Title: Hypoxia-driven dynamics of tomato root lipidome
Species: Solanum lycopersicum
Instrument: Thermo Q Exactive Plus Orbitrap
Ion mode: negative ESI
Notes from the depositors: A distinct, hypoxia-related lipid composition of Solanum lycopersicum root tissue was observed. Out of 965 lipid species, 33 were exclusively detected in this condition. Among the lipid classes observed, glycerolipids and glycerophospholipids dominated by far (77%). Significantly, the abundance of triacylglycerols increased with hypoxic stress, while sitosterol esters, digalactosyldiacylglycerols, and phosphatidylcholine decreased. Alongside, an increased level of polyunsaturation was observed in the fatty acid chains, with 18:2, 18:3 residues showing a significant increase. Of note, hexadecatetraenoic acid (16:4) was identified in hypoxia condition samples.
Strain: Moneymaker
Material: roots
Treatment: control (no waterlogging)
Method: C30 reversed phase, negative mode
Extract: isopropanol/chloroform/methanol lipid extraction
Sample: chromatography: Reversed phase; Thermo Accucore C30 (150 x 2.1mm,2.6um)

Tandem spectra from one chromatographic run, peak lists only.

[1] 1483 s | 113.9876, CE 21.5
- strong: 68.9943 / 69.9976
- medium: 113.9877 / 97.9298
- weak: 59.0487

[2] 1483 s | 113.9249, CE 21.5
- strong: 113.9249 / 68.9942 / 69.9976
- medium: 97.9297
- weak: 57.0331

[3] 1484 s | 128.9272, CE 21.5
- strong: 85.0280 / 99.9244 / 70.9458
- medium: 70.9498 / 84.9371

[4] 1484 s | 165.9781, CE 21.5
- strong: 165.9781
- weak: 70.0348 / 143.9560

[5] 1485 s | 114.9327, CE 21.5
- strong: 114.9327 / 99.9244
- medium: 68.9942 / 70.0659
- weak: 97.9298 / 71.0124 / 59.0121 / 105.0295 / 107.0149

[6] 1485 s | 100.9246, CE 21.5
- strong: 100.9322
- medium: 100.9246 / 99.9243
- weak: 100.9657 / 100.8971 / 101.0231

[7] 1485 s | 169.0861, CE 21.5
- strong: 125.0959 / 169.0862
- medium: 71.0488 / 125.0595 / 97.0643
- weak: 123.0807 / 83.0484 / 109.9944

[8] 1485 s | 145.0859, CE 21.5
- strong: 115.9193 / 100.9321
- weak: 116.9196 / 83.0489 / 101.0592 / 99.9246 / 116.9273 / 99.0801 / 101.9325 / 145.0859

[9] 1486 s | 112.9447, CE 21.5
- strong: 68.9942

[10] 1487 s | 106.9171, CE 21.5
- strong: 106.9169
- medium: 89.9241 / 65.9968 / 68.9409

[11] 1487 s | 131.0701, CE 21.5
- strong: 113.9250 / 87.0436 / 131.0701
- medium: 99.9245 / 85.0642 / 84.9671
- weak: 75.0870

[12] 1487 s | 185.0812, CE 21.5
- strong: 141.0910 / 185.0812 / 156.8935
- medium: 140.8984 / 138.8896 / 125.0954 / 139.8875 / 127.8878 / 97.0644 / 149.8182

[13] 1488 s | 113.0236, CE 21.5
- strong: 68.9942

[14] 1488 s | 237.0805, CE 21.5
- strong: 204.9398 / 148.9541 / 147.0112 / 92.9276 / 237.0786 / 108.9226
- medium: 179.0441 / 162.8931 / 178.0403 / 111.9862

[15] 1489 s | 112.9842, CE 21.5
- strong: 68.9942
- weak: 112.9842

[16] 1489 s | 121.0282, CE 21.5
- strong: 121.0282
- medium: 70.1058
- weak: 94.0281 / 79.7288 / 108.4991 / 55.1797 / 67.2874 / 65.8589

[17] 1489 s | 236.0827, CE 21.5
- strong: 178.0402 / 176.0245
- medium: 91.9299 / 103.9189 / 236.0828 / 174.0089 / 145.9297 / 204.9400
- weak: 107.9251 / 87.9237 / 133.9775 / 194.0351 / 82.9912

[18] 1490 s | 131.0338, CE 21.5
- strong: 113.9248 / 87.0437
- medium: 131.0338 / 99.9244 / 85.0645
- weak: 79.8792

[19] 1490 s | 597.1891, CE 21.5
- strong: 158.9745 / 115.9193
- medium: 70.9126 / 100.9321 / 112.9841
- weak: 163.0324 / 397.9332 / 231.0089 / 117.8805

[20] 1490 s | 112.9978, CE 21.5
- strong: 68.9942

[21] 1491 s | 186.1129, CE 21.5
- strong: 186.1127 / 125.0960
- medium: 158.8916
- weak: 142.8968 / 139.8881 / 141.9043 / 127.8882 / 50.9464

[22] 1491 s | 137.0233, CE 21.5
- strong: 93.0331 / 137.0232
- medium: 108.0201 / 93.0440
- weak: 108.8986

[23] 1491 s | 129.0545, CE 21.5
- strong: 68.9121 / 68.9163
- medium: 85.0279 / 99.9242 / 101.0229 / 129.0542
- weak: 100.1352 / 70.8772

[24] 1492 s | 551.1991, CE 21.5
- strong: 112.9842
- weak: 68.9943

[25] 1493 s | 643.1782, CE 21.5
- strong: 158.9744 / 115.9193
- medium: 100.9324 / 70.8794
- weak: 99.9793

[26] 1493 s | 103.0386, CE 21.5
- strong: 57.0331
- medium: 103.0387 / 59.0487 / 100.9245
- weak: 99.9238

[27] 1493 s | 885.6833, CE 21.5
- strong: 651.3022 / 281.2467 / 687.9932 / 305.3728 / 717.8606 / 203.9653

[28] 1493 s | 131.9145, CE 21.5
- strong: 115.9194
- weak: 99.9245 / 100.9323

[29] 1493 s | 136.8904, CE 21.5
- strong: 136.8906
- medium: 93.0332
- weak: 71.0565 / 71.0606 / 108.0203 / 71.0637 / 50.0394 / 107.9846 / 77.1059 / 53.0724

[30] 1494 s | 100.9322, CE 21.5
- strong: 100.9322
- medium: 100.9246 / 99.9244
- weak: 100.9668 / 100.8988

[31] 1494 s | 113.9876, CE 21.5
- strong: 68.9943 / 69.9976
- medium: 113.9877 / 97.9298
- weak: 57.0329 / 59.0487

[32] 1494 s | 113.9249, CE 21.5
- strong: 113.9249 / 68.9943 / 69.9976
- medium: 97.9300
- weak: 59.0488

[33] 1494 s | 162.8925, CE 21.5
- strong: 162.8926
- weak: 118.9913 / 119.0493 / 118.9234 / 101.9226 / 127.8564 / 60.0435

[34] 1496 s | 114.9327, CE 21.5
- strong: 114.9327 / 99.9243
- medium: 68.9942 / 97.9299
- weak: 71.0124

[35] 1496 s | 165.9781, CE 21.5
- strong: 165.9781
- weak: 134.0054 / 74.0554

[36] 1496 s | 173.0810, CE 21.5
- strong: 173.0810 / 111.0802
- medium: 129.8781
- weak: 129.0906 / 116.9272 / 99.9244 / 59.0123 / 100.9325 / 129.0546 / 127.1117 / 115.9190 / 69.9446 / 57.0328 / 83.0487 / 128.8799 / 131.0808 / 142.0376 / 154.9466 / 128.9377 / 78.0292

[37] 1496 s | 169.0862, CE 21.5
- strong: 125.0959 / 169.0859
- medium: 70.9339
- weak: 125.0595 / 71.0487 / 121.9191

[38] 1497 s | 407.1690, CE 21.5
- strong: 112.9842
- medium: 71.0593
- weak: 71.0627 / 71.0541 / 68.9942 / 390.4444 / 397.6623 / 267.3126 / 151.8103 / 127.9092 / 51.0503 / 72.9086

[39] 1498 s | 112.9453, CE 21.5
- strong: 68.9942

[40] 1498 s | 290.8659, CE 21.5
- strong: 258.8758
- medium: 70.0657 / 164.8885
- weak: 231.9266 / 141.1270

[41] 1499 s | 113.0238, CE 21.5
- strong: 68.9942

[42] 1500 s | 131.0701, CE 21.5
- strong: 113.9249 / 87.0437
- medium: 99.9244 / 131.0701 / 85.0643
- weak: 113.0229 / 98.9377

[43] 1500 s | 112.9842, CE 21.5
- strong: 68.9942
- medium: 112.9842

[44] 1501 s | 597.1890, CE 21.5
- strong: 158.9745 / 115.9195
- medium: 100.9322 / 112.9845
- weak: 88.9332

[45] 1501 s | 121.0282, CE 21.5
- strong: 121.0282
- medium: 70.0354
- weak: 94.0282 / 70.0313 / 56.9842

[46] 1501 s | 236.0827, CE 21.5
- strong: 178.0401 / 176.0242
- medium: 103.9190 / 91.9300 / 174.0087 / 236.0835 / 203.9405
- weak: 204.9404 / 87.9237 / 135.9924 / 190.9276 / 103.9299 / 145.9292 / 146.9365 / 112.9840 / 162.8922 / 107.9249 / 145.0156

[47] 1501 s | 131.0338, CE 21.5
- strong: 113.9249 / 87.0436
- medium: 99.9244 / 131.0339 / 85.0644
- weak: 69.0330 / 68.0804 / 98.9377 / 113.0227

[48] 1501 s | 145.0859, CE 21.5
- strong: 115.9193 / 100.9322
- medium: 116.9194
- weak: 101.9323 / 99.9245 / 116.9274 / 83.0487 / 101.0596

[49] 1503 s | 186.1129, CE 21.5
- strong: 186.1127 / 125.0959
- medium: 158.8920 / 142.8972 / 70.9106
- weak: 141.9041 / 139.8881 / 127.8882 / 97.9142 / 70.9148 / 169.0858 / 129.1472 / 137.9116 / 51.0145

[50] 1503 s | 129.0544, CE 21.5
- strong: 99.9244 / 85.0281 / 84.9836
- medium: 61.9868 / 129.0544

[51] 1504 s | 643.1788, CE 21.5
- strong: 158.9744 / 68.9146 / 115.9194
- medium: 100.9321
- weak: 424.7398

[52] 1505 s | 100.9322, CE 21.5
- strong: 100.9321
- weak: 83.9296

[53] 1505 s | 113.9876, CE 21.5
- strong: 68.9943 / 69.9976
- medium: 113.9876 / 97.9299
- weak: 59.0486

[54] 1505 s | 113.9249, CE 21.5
- strong: 113.9249 / 68.9943 / 69.9976
- medium: 97.9298

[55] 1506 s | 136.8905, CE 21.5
- strong: 136.8905
- medium: 93.0331
- weak: 108.0199 / 117.0447

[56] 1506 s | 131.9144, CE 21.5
- strong: 115.9194
- weak: 99.9243 / 100.9322

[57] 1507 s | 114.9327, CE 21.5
- strong: 114.9328 / 99.9243
- medium: 68.9942 / 70.0658 / 97.9297
- weak: 71.0123

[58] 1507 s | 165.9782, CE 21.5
- strong: 165.9781
- weak: 71.0545 / 116.9271 / 161.0496 / 158.8892

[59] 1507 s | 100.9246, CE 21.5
- strong: 100.9246
- weak: 83.9295

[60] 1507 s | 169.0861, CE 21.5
- strong: 125.0960 / 169.0861
- medium: 97.0643 / 125.0596

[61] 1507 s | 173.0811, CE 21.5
- strong: 173.0810 / 111.0801
- medium: 129.8779 / 99.9244
- weak: 59.0121 / 115.9194 / 127.1114 / 128.9390 / 116.9274 / 156.8960 / 57.0332 / 103.0467 / 81.0801 / 84.0531

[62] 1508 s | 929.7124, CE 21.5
- strong: 929.7126
- weak: 71.0559 / 71.0604 / 71.0634 / 255.2309 / 576.3442 / 256.2959 / 262.2094

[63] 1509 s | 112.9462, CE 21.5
- strong: 68.9942
